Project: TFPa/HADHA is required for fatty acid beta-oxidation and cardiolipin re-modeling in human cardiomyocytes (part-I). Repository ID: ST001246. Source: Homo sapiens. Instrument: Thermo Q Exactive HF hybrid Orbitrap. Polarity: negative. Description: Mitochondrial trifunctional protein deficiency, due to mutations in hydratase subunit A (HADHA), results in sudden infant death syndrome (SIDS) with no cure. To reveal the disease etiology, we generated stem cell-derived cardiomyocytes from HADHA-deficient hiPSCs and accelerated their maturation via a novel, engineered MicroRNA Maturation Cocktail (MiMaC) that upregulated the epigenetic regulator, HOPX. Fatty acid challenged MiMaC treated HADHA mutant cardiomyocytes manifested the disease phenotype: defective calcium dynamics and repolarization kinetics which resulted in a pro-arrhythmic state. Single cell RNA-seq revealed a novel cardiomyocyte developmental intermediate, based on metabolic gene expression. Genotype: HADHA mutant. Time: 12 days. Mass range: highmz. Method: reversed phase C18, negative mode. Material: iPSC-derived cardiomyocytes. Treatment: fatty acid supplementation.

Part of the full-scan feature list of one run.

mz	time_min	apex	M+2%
1209.7341	5.79	2.5e4	-
1370.1015	5.79	2.3e4	-
1859.3094	5.79	2.2e4	-
1799.2888	5.79	2.2e4	-
1549.1747	5.80	7.5e4	-
1574.1891	5.80	5.5e4	-
1331.8188	5.80	5.2e4	-
1600.2218	5.80	4.1e4	-
1939.3446	5.80	3.4e4	100
1650.1423	5.80	3.2e4	-
1453.5325	5.80	3.1e4	-
1692.2492	5.80	2.7e4	-
1640.6086	5.80	2.6e4	-
1286.8178	5.80	2.6e4	-
1262.9918	5.80	2.5e4	-
1641.1152	5.80	2.5e4	-
1264.6121	5.80	2.3e4	-
1264.6957	5.81	5.1e4	-
1265.0096	5.81	4.2e4	-
1398.0256	5.81	3.3e4	73
1284.0745	5.81	3.2e4	-
1780.2604	5.81	3.0e4	-
1283.8200	5.81	2.6e4	105
1662.1353	5.81	2.3e4	-
1625.5871	5.81	2.3e4	-
1468.0741	5.81	1.1e5	-
1987.3473	5.81	6.2e4	85
1630.1788	5.81	6.1e4	71
1620.1539	5.81	4.5e4	-
1628.9640	5.81	4.1e4	48
1280.8294	5.81	3.3e4	-
1752.7614	5.81	3.2e4	-
1444.0735	5.82	1.6e5	-
1615.5990	5.82	4.5e4	-
1537.1043	5.82	3.4e4	-
1752.2614	5.82	3.2e4	-
1756.7576	5.82	2.4e4	-
1777.7663	5.82	2.4e4	-
1640.1107	5.82	2.3e4	-
1614.5978	5.82	2.2e4	-
1434.0888	5.83	3.4e4	-
1375.0164	5.83	2.5e4	-
1832.2886	5.83	2.3e4	-
1492.0865	5.83	1.4e5	-
1347.0750	5.83	1.2e5	-
1516.0667	5.83	1.1e5	-
1474.1609	5.83	8.6e4	-
1460.1045	5.83	6.8e4	-
1586.1141	5.83	5.2e4	-
1314.9306	5.83	3.0e4	-
1479.9858	5.83	2.8e4	-
1710.2326	5.83	2.7e4	-
1991.8748	5.83	2.5e4	-
1354.1006	5.83	2.4e4	-
1756.2581	5.83	2.4e4	-
1778.2646	5.83	2.2e4	-
1563.1252	5.84	1.6e5	-
1709.7255	5.84	3.1e4	-
1566.0865	5.84	3.6e4	-
1833.2980	5.84	2.9e4	-
1735.2385	5.84	2.2e4	-
1323.0889	5.85	6.6e4	-
1282.0673	5.85	5.1e4	-
1308.0820	5.85	4.7e4	-
1592.1188	5.85	3.9e4	-
1252.8831	5.85	3.4e4	-
1540.1110	5.86	6.2e4	-
1573.1701	5.86	8.2e4	-
1332.0895	5.86	7.2e4	103
1267.0783	5.86	3.3e4	-
1550.1980	5.86	1.4e5	-
1510.1171	5.86	1.4e5	-
1278.0680	5.86	1.3e5	-
1541.0918	5.86	1.0e5	83
1453.2980	5.86	1.0e5	-
1452.8688	5.86	9.9e4	-
1576.2063	5.86	9.6e4	52
1475.1655	5.86	8.5e4	-
1440.0800	5.86	7.9e4	-
1348.0717	5.86	7.7e4	-
1451.0509	5.86	7.0e4	-
1552.2054	5.86	6.7e4	-
1485.1080	5.86	6.7e4	-
1274.8831	5.86	6.1e4	-
1432.0799	5.86	5.8e4	-
1389.9659	5.86	5.7e4	-
1509.1102	5.86	5.6e4	-
1557.1893	5.86	5.1e4	-
1462.1584	5.86	4.8e4	-
1882.3077	5.86	4.2e4	-
1276.8855	5.86	2.7e4	-
1364.9466	5.87	1.0e5	-
1321.8970	5.87	3.7e4	-
1316.0844	5.88	1.9e5	-
1551.2054	5.88	1.3e5	-
1431.0898	5.88	9.0e4	-
1502.3858	5.88	8.7e4	-
1593.1274	5.88	6.7e4	-
1600.0506	5.88	5.8e4	-
1501.7403	5.88	5.7e4	-
